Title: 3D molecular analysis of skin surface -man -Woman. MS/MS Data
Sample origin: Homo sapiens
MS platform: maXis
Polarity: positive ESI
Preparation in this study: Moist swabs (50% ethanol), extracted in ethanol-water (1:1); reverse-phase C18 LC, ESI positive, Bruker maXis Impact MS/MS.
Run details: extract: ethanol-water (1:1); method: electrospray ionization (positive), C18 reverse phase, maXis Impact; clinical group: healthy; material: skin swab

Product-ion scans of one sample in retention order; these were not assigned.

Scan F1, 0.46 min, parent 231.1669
87.896=0.519, 100.078=0.434, 102.992=0.509, 116.963=0.340, 139.078=0.349, 157.109=0.415, 175.962=0.509, 183.040=0.453, 183.112=1.000, 189.953=0.491, 197.065=0.302, 205.974=0.377, 212.987=0.443, 229.112=0.660

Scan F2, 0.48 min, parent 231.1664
88.047=0.383, 113.026=0.344, 130.051=0.328, 169.056=0.359, 170.023=0.367, 174.045=0.399, 183.113=1.000, 184.116=0.359, 187.956=0.375, 195.996=0.351, 196.975=0.336, 211.098=0.336, 229.089=0.351, 229.155=0.492

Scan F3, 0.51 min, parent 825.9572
145.969=0.114, 176.001=0.111, 245.894=0.272, 255.075=0.127, 265.905=0.129, 277.855=0.140, 299.935=0.116, 314.006=0.131, 337.912=0.127, 338.018=0.114, 397.900=0.118, 581.928=0.165, 664.121=0.127, 825.961=1.000

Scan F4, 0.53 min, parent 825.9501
92.892=0.522, 244.885=0.609, 245.890=0.565, 246.963=0.554, 247.891=0.641, 355.921=0.565, 369.110=0.533, 449.909=0.565, 451.965=0.576, 459.135=0.543, 469.929=1.000, 472.933=0.576, 581.977=0.576, 693.959=0.739

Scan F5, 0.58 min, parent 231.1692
87.970=0.473, 116.074=0.418, 118.087=0.409, 132.111=0.573, 144.957=0.400, 158.960=0.473, 166.107=0.491, 183.112=1.000, 189.959=0.382, 201.094=0.464, 215.146=0.491, 229.113=0.518, 229.154=0.736, 231.168=0.545

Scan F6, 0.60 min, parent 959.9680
132.099=0.154, 300.828=0.174, 315.153=0.214, 465.948=0.184, 474.319=0.194, 612.891=0.164, 687.337=0.219, 697.491=0.194, 728.441=0.164, 774.793=0.219, 861.003=0.194, 882.874=0.184, 957.992=0.363, 959.961=1.000

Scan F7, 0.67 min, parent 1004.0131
188.068=0.271, 208.116=0.353, 317.163=0.361, 492.864=0.418, 510.892=0.279, 567.721=0.287, 679.808=0.336, 780.025=0.303, 784.868=0.394, 872.703=0.475, 943.991=1.000, 944.981=0.434, 945.984=0.279, 947.007=0.271

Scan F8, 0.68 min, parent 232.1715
98.976=0.746, 130.030=0.524, 132.995=0.587, 135.013=0.635, 179.975=0.683, 188.115=0.651, 189.986=1.000, 190.967=0.905, 193.921=0.873, 195.100=0.587, 195.926=0.667, 212.126=0.714, 216.150=0.635, 230.213=0.572

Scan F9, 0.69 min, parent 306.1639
132.085=0.304, 132.102=0.319, 147.080=0.341, 153.989=0.326, 169.049=0.319, 175.073=1.000, 188.954=0.406, 201.133=0.420, 223.997=0.268, 238.020=0.326, 267.885=0.355, 281.055=0.283, 288.078=0.268, 306.163=0.703

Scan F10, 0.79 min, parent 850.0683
108.984=0.544, 329.147=0.456, 483.070=0.433, 529.345=0.522, 540.530=0.500, 583.972=0.378, 602.315=0.355, 658.018=0.456, 677.031=0.411, 779.954=0.444, 808.003=1.000, 808.985=0.611, 841.685=0.378, 848.535=0.367

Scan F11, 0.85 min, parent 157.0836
95.060=0.253, 97.971=0.236, 109.098=0.259, 110.071=0.195, 117.096=0.276, 120.026=0.287, 124.067=0.293, 125.059=0.253, 128.064=0.281, 137.980=0.201, 138.120=0.310, 141.071=0.253, 141.092=0.195, 157.083=1.000

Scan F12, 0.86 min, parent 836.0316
197.070=0.505, 418.993=0.352, 475.746=0.450, 497.057=0.428, 521.041=0.396, 550.859=0.461, 572.854=0.385, 679.861=0.363, 695.096=0.494, 738.044=0.439, 746.132=0.352, 753.838=0.406, 800.900=0.363, 807.996=1.000

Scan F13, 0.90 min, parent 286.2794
103.081=0.191, 112.996=0.147, 125.097=0.195, 159.141=0.147, 193.123=0.175, 201.187=0.167, 227.075=0.187, 228.078=0.171, 229.122=0.175, 244.029=0.183, 248.247=0.211, 266.259=0.191, 269.180=0.163, 286.282=1.000

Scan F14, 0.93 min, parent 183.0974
97.967=0.116, 97.995=0.198, 98.068=0.174, 100.934=0.140, 103.014=0.171, 130.876=0.124, 132.917=0.128, 136.086=0.213, 141.959=0.399, 142.963=0.147, 147.080=0.151, 153.052=0.155, 181.077=0.190, 183.099=1.000

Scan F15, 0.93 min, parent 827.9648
220.080=0.096, 388.859=0.096, 484.822=0.108, 499.474=0.087, 581.916=0.124, 593.232=0.119, 595.692=0.080, 604.844=0.089, 716.050=0.085, 737.347=0.092, 777.011=0.119, 788.883=0.162, 825.970=1.000, 827.968=0.478

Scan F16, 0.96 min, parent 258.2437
89.064=0.517, 98.976=0.598, 103.077=0.448, 174.037=0.471, 187.172=0.356, 189.050=0.287, 197.051=0.402, 197.112=0.552, 198.902=0.540, 223.202=0.506, 225.112=0.391, 225.154=0.172, 243.079=0.345, 258.242=1.000

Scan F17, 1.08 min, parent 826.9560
120.076=0.843, 194.897=0.572, 294.139=0.414, 389.919=0.429, 414.023=0.686, 471.061=0.357, 488.897=0.371, 534.946=0.371, 567.176=0.572, 651.729=0.543, 693.959=1.000, 699.032=0.400, 768.928=0.386, 772.829=0.815

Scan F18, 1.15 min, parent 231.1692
95.863=0.426, 128.956=0.404, 140.983=0.319, 146.049=0.418, 172.061=0.312, 183.111=0.383, 184.124=0.326, 187.977=0.284, 190.968=0.326, 211.130=0.376, 215.022=0.298, 229.118=1.000, 229.151=0.745, 231.173=0.610

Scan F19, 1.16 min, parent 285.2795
78.060=0.250, 131.104=0.367, 134.858=0.308, 136.120=0.308, 152.069=0.375, 162.952=0.317, 225.108=0.425, 228.072=0.417, 231.026=0.383, 239.071=0.317, 243.237=0.408, 267.101=0.292, 283.158=0.300, 285.281=1.000

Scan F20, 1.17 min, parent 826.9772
377.709=0.391, 535.218=0.413, 569.240=0.478, 580.946=0.424, 581.402=0.424, 620.021=0.402, 627.486=0.456, 652.302=0.424, 719.974=0.435, 735.451=0.674, 753.936=0.467, 754.788=0.500, 824.208=0.521, 826.969=1.000

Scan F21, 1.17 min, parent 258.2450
131.111=0.652, 135.140=1.000, 147.090=0.652, 185.902=0.470, 196.925=0.621, 198.105=0.682, 204.221=0.485, 215.206=0.849, 237.033=0.652, 238.300=0.379, 240.242=0.485, 245.296=0.636, 255.861=0.667, 256.230=0.409

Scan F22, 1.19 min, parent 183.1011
86.954=0.172, 97.969=0.183, 99.048=0.134, 113.963=0.194, 118.065=0.187, 118.882=0.155, 141.958=0.535, 142.901=0.144, 142.961=0.176, 161.950=0.169, 161.970=0.141, 165.057=0.169, 181.081=0.218, 183.099=1.000

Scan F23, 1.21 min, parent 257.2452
97.101=0.300, 123.115=0.336, 128.946=0.309, 136.927=0.455, 146.996=0.336, 155.140=0.354, 163.150=0.182, 167.145=0.373, 181.163=0.536, 197.098=0.391, 214.020=0.464, 239.142=0.136, 255.114=0.354, 257.247=1.000

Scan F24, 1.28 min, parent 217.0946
116.089=0.147, 130.003=0.422, 139.950=0.461, 144.082=1.000, 149.066=0.216, 155.043=0.402, 171.060=0.363, 174.994=0.481, 183.102=0.392, 188.995=0.549, 197.918=0.343, 201.011=0.569, 215.019=0.461, 215.177=0.431

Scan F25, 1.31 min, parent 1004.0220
283.831=0.177, 315.666=0.153, 316.805=0.135, 527.159=0.177, 604.153=0.205, 651.312=0.200, 898.077=0.135, 937.929=0.140, 942.909=0.177, 943.993=1.000, 944.089=0.135, 944.990=0.530, 945.991=0.149, 960.183=0.144

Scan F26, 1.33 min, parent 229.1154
100.932=0.174, 114.090=0.185, 116.072=0.323, 118.088=0.292, 138.101=0.292, 148.100=0.251, 155.991=0.220, 183.115=1.000, 191.140=0.174, 195.982=0.261, 197.797=0.179, 209.154=0.205, 211.101=0.226, 229.118=0.385

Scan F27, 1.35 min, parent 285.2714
113.058=0.911, 123.071=0.845, 171.141=0.889, 197.006=0.800, 199.168=1.000, 215.198=0.933, 223.095=0.867, 237.220=0.800, 243.225=1.000, 247.248=0.911, 254.015=0.977, 266.259=1.000, 267.247=0.911, 283.262=0.822

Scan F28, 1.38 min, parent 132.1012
104.055=0.406, 113.963=0.406, 116.067=0.252, 116.991=0.537, 130.051=0.301, 132.101=1.000

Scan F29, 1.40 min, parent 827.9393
229.925=0.270, 244.876=0.280, 263.910=0.245, 268.880=0.260, 299.942=0.245, 319.926=0.245, 320.942=0.245, 354.946=0.285, 452.897=0.330, 452.969=0.270, 469.924=0.425, 695.953=0.375, 825.967=1.000, 826.073=0.555

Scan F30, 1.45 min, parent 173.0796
90.900=0.281, 103.056=0.169, 109.100=0.262, 114.095=0.344, 115.096=0.262, 116.980=0.188, 125.987=0.194, 128.982=0.256, 130.044=0.325, 153.092=0.238, 155.046=0.231, 158.108=0.312, 173.081=1.000

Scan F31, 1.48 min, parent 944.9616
114.099=0.641, 237.073=0.750, 280.835=0.500, 454.380=0.641, 505.174=0.563, 519.607=1.000, 648.887=0.563, 710.974=0.766, 715.337=0.563, 759.883=0.797, 765.043=0.687, 891.476=0.578, 922.441=0.563, 942.451=0.578

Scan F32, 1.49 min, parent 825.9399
342.011=1.000, 347.903=0.723, 350.420=0.677, 383.178=0.569, 427.847=0.585, 443.951=0.539, 503.717=0.554, 504.848=0.554, 588.400=0.662, 611.322=0.585, 717.809=0.615, 766.739=0.662, 813.981=0.585, 822.009=0.954

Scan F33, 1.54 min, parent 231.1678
97.967=0.299, 111.073=0.621, 118.091=0.632, 126.947=0.402, 128.946=0.483, 132.101=1.000, 137.060=0.483, 144.959=0.494, 204.142=0.506, 229.156=0.414, 229.206=0.368, 229.227=0.609

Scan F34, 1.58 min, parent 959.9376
132.111=0.676, 279.094=0.549, 454.924=0.479, 465.927=0.549, 478.908=0.507, 490.941=0.549, 601.950=0.592, 713.056=0.521, 739.927=0.634, 806.792=0.493, 825.949=0.606, 827.000=0.507, 935.007=0.563, 957.976=1.000

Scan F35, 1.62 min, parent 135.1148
78.027=1.000, 107.081=0.261, 133.048=0.978, 133.101=0.696

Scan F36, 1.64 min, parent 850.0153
220.993=0.387, 232.217=0.306, 318.078=0.396, 448.979=0.405, 471.891=0.396, 532.831=0.369, 535.329=0.396, 565.514=0.351, 572.054=0.405, 636.899=0.324, 652.303=0.324, 759.658=0.441, 807.996=1.000, 808.993=0.468

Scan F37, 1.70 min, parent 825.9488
155.033=0.604, 214.230=0.623, 469.922=0.773, 523.957=0.755, 565.179=0.604, 640.968=0.773, 693.951=0.849, 757.707=0.660, 773.565=0.660, 808.930=0.641, 820.438=0.717, 822.388=1.000, 824.004=0.623, 824.221=0.510

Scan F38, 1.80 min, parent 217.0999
114.940=0.324, 123.078=0.370, 130.976=0.370, 136.925=0.370, 144.079=1.000, 151.971=0.343, 155.073=0.398, 174.995=0.343, 175.949=0.343, 177.955=0.463, 183.102=0.426, 195.960=0.361, 198.969=0.426, 205.013=0.389

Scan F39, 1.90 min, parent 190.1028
98.096=0.387, 103.958=0.559, 111.141=0.398, 132.906=0.355, 142.989=0.462, 144.099=0.914, 146.909=0.086, 150.972=0.441, 165.979=0.441, 167.976=1.000, 174.989=0.333, 188.082=0.452, 190.105=0.462

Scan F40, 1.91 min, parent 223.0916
111.082=0.374, 149.010=0.271, 151.146=0.327, 152.967=0.374, 172.113=0.393, 173.948=0.448, 180.946=0.075, 182.985=0.523, 207.020=0.514, 221.079=0.383, 223.094=1.000

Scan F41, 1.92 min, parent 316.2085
102.091=0.725, 149.054=0.420, 196.125=0.754, 197.132=0.377, 201.021=0.478, 209.100=0.406, 216.127=0.667, 223.122=0.450, 235.095=0.681, 255.054=0.435, 283.182=0.464, 305.100=1.000

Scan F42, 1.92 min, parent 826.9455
315.910=0.586, 433.182=0.759, 494.661=0.759, 500.093=0.552, 501.162=0.690, 525.448=0.759, 609.110=0.690, 609.410=0.914, 609.807=0.690, 625.630=0.638, 638.819=1.000, 644.142=0.638, 661.536=0.776, 718.477=0.810

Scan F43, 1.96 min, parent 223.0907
97.968=0.754, 138.989=0.790, 147.105=0.790, 151.072=0.790, 159.963=0.772, 178.072=0.772, 179.072=0.754, 182.992=0.807, 188.044=0.860, 188.156=1.000, 194.001=0.825, 204.088=0.860, 221.064=0.790, 221.085=0.790

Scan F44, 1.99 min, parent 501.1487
136.923=1.000, 179.096=0.721, 242.202=0.492, 267.274=0.639, 270.956=0.590, 291.093=0.885, 307.112=0.459, 321.031=0.869, 330.962=0.672, 386.223=0.688, 413.246=0.508, 415.267=0.574, 441.343=0.688, 445.117=0.721

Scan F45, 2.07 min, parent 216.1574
141.916=0.660, 142.155=0.680, 157.164=0.440, 165.090=0.920, 180.040=0.980, 182.072=0.840, 184.100=0.380, 186.036=1.000, 192.994=0.780, 196.072=0.780, 197.113=0.820, 197.957=0.640, 208.142=0.940, 214.112=0.920

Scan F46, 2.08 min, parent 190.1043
121.963=0.357, 132.956=0.295, 142.961=0.372, 144.104=1.000, 148.974=0.302, 149.969=0.364, 151.011=0.372, 157.112=0.512, 167.974=0.295, 168.992=0.465, 171.099=0.318, 172.099=0.388, 188.148=0.520, 190.107=0.388

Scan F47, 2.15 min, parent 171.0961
91.126=0.124, 95.883=0.231, 106.912=0.182, 112.977=0.191, 125.093=0.164, 127.109=0.200, 129.016=0.182, 130.013=0.178, 141.054=0.427, 142.061=0.240, 149.954=0.213, 154.964=0.129, 161.958=0.191, 171.097=1.000

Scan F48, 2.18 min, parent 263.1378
110.979=0.470, 116.070=0.460, 137.058=0.510, 171.024=0.390, 183.127=0.470, 188.063=0.440, 204.091=0.460, 221.049=0.460, 221.091=0.400, 240.064=0.490, 246.120=0.450, 261.108=0.420, 261.142=0.400, 263.134=1.000

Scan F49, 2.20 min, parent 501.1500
152.900=0.087, 187.085=0.099, 194.104=0.087, 225.104=0.073, 229.276=0.075, 242.150=0.099, 268.075=0.095, 315.147=0.078, 321.256=0.073, 343.047=0.087, 409.038=0.073, 491.224=0.085, 498.177=0.120, 501.156=1.000

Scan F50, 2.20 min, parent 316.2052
102.095=0.585, 123.118=0.732, 132.851=0.549, 158.986=0.573, 178.062=0.573, 191.066=0.597, 204.049=0.610, 209.083=0.585, 214.108=0.573, 227.088=0.890, 241.064=0.549, 274.113=0.622, 285.060=0.683, 299.113=1.000

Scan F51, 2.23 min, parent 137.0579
113.976=0.076, 120.044=0.288, 128.987=0.197, 137.062=1.000

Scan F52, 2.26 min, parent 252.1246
120.081=0.566, 129.098=1.000, 133.970=0.849, 136.995=0.754, 149.173=0.868, 170.969=0.792, 174.145=0.679, 191.066=0.679, 197.093=0.490, 205.082=0.604, 205.176=0.566, 211.081=0.849, 216.069=0.773, 252.122=0.981

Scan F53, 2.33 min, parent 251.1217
88.124=0.830, 107.091=0.746, 112.028=0.848, 150.057=0.949, 189.099=0.678, 192.096=0.644, 199.124=0.898, 204.080=0.678, 217.193=0.729, 221.123=0.678, 230.082=1.000, 235.110=0.746, 235.195=0.712, 241.076=0.881

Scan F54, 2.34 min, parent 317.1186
146.018=0.423, 169.041=0.401, 184.072=0.467, 194.061=0.577, 197.087=0.416, 209.082=0.898, 219.138=0.533, 227.089=0.708, 251.095=0.555, 263.026=0.401, 263.090=0.431, 274.084=0.409, 281.101=1.000, 299.110=0.664

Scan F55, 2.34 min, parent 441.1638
147.117=0.763, 185.092=0.836, 241.144=0.782, 247.130=0.782, 265.150=0.709, 269.801=0.800, 271.205=0.819, 276.061=0.982, 276.153=0.891, 323.307=1.000, 345.132=0.782, 357.158=1.000, 374.117=1.000, 390.136=0.763

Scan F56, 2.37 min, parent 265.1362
98.080=0.442, 120.083=1.000, 129.063=0.589, 139.074=0.516, 182.078=0.505, 222.116=0.537, 230.135=0.600, 231.063=0.453, 231.178=0.453, 249.073=0.516, 249.113=0.968, 253.987=0.600, 263.084=0.558, 263.143=0.905

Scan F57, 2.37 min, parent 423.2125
106.050=0.667, 137.059=0.810, 163.049=0.699, 165.057=0.667, 177.057=0.714, 201.058=0.746, 207.073=0.810, 217.067=0.746, 261.147=0.810, 291.079=1.000, 295.120=0.825, 344.704=0.825, 372.207=0.984, 420.932=0.731

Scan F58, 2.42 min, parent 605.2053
107.046=0.676, 186.093=0.735, 242.162=0.912, 323.146=0.735, 325.170=0.676, 341.089=0.750, 365.168=0.765, 402.133=0.691, 458.901=0.676, 464.692=0.662, 566.169=0.691, 574.271=1.000, 603.260=0.721, 603.473=0.838

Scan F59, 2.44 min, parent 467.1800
81.949=0.157, 181.091=0.161, 234.826=0.212, 239.090=0.135, 241.141=0.252, 242.147=0.208, 251.119=0.135, 252.129=0.161, 316.657=0.186, 326.179=0.139, 381.132=0.139, 390.010=0.150, 428.169=0.182, 467.186=1.000

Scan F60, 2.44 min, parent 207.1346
111.046=0.513, 121.097=0.743, 125.992=0.526, 135.117=0.461, 136.123=0.487, 150.105=0.564, 150.857=0.539, 161.002=0.461, 163.115=0.551, 165.091=0.667, 187.044=0.526, 187.099=0.487, 205.086=0.526, 207.138=1.000
